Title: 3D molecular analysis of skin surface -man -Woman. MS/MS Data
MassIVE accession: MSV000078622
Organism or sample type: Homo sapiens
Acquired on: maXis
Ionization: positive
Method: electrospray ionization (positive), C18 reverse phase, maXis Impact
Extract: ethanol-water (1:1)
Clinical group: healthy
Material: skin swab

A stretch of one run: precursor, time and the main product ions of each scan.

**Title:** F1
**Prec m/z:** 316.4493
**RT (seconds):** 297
MZ	height
280.2618	100
298.2758	28
273.1697	21
262.2481	17
193.1180	16
184.1283	16
149.0585	14
111.0125	14
197.1928	14
227.0960	13
175.9884	13
281.2722	13
250.2520	13
268.2657	12
170.0507	11
248.2342	11
291.3148	10
196.9721	10
257.0064	10
132.1067	9
171.0013	9
105.0714	8

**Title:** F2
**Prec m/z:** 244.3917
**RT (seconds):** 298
MZ	height
185.1259	100
202.9026	95
200.0445	88
208.1682	78
183.7856	64
109.0465	63
215.9445	58
119.9394	46
206.1292	42
205.0993	22
157.9493	19

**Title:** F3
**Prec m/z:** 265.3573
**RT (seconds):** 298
MZ	height
263.1382	100
150.0488	46
175.9964	46
223.1495	44
132.0495	42
153.0714	42
195.1362	35
241.0919	32
263.0828	31
179.0663	28
194.0260	28
206.0121	28
235.0869	27
232.0582	26
245.1840	26
148.0909	24
165.0183	20

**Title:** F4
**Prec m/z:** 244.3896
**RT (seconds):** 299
MZ	height
224.1407	100
186.9337	87
226.1799	87
170.9626	68
183.0988	59
242.2835	59
207.0047	57
162.0848	56
196.1022	52
242.1501	49
132.9866	43
140.1145	38
229.0587	33
147.1218	30
225.0741	30
230.9506	29
201.7793	21
180.0878	19
140.1639	17

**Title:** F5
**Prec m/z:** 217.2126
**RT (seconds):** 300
MZ	height
109.0990	100
163.0849	96
135.8636	79
215.2590	79
198.1449	72
177.0096	63
136.9395	60
200.1102	60
215.1802	60
191.0783	58

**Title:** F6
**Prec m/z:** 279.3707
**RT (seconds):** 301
MZ	height
273.1513	100
236.8853	96
199.1067	77
246.0802	74
161.1292	72
109.1031	68
149.0034	53
277.1713	21

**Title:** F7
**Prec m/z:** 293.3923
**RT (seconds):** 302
MZ	height
160.1337	100
152.0598	40
113.1257	33
188.1496	30
135.0833	28
237.0141	25
247.2429	24
189.0513	23
275.1942	23
161.1621	22
161.1318	21
251.1502	21
175.0142	21
160.1584	20
167.1063	20
275.1612	19
149.1274	18
249.9628	17
277.2179	17
178.1658	15
253.0646	15
273.2140	15

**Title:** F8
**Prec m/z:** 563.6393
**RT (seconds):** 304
MZ	height
561.3337	100
560.9051	66
283.7622	64
188.1086	52
363.0967	52
232.1230	51
545.3397	51
308.0476	50
101.1385	48
297.1558	48
323.1432	47
542.1494	47
447.1984	46
144.0780	45
335.8741	45
213.9969	42
338.2229	42
400.0360	42
212.1294	41
323.8661	41
446.2563	41
172.1045	40

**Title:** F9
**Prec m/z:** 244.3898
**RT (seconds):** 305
MZ	height
177.9796	100
215.0923	91
181.0747	89
203.0365	85
149.0080	83
198.1642	83
116.9129	82
142.0170	76
176.9909	70
227.7419	63
219.2235	50
200.0959	46

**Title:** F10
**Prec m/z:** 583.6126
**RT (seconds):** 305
MZ	height
576.5912	100
559.2467	90
166.0890	84
190.0892	81
581.3060	79
102.0669	75
263.1455	72
581.3368	72
146.0909	71
500.0616	71
572.6515	71
221.7851	69
136.0490	68
101.8821	66
491.6832	66
569.2997	66
211.0938	65
227.1268	65
325.8164	65
289.1667	63
344.2132	63
413.8786	63

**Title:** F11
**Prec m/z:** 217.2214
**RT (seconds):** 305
MZ	height
215.0894	100
177.0623	63
174.9875	50
193.0053	47
118.9917	46
215.2557	46
123.1180	43
208.1057	42
193.1629	35

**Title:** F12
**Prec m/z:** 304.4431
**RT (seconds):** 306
MZ	height
268.2632	100
286.2695	95
287.2109	40
302.7722	40
135.1292	39
246.1578	37
287.2817	35
186.8251	35
264.1566	35
299.2167	35
209.0568	34
250.2589	34
269.2674	33
195.0340	32
164.1254	32
115.0359	28
165.0137	28
246.9701	28
211.2287	27
288.2842	25
261.1192	24
285.2753	24
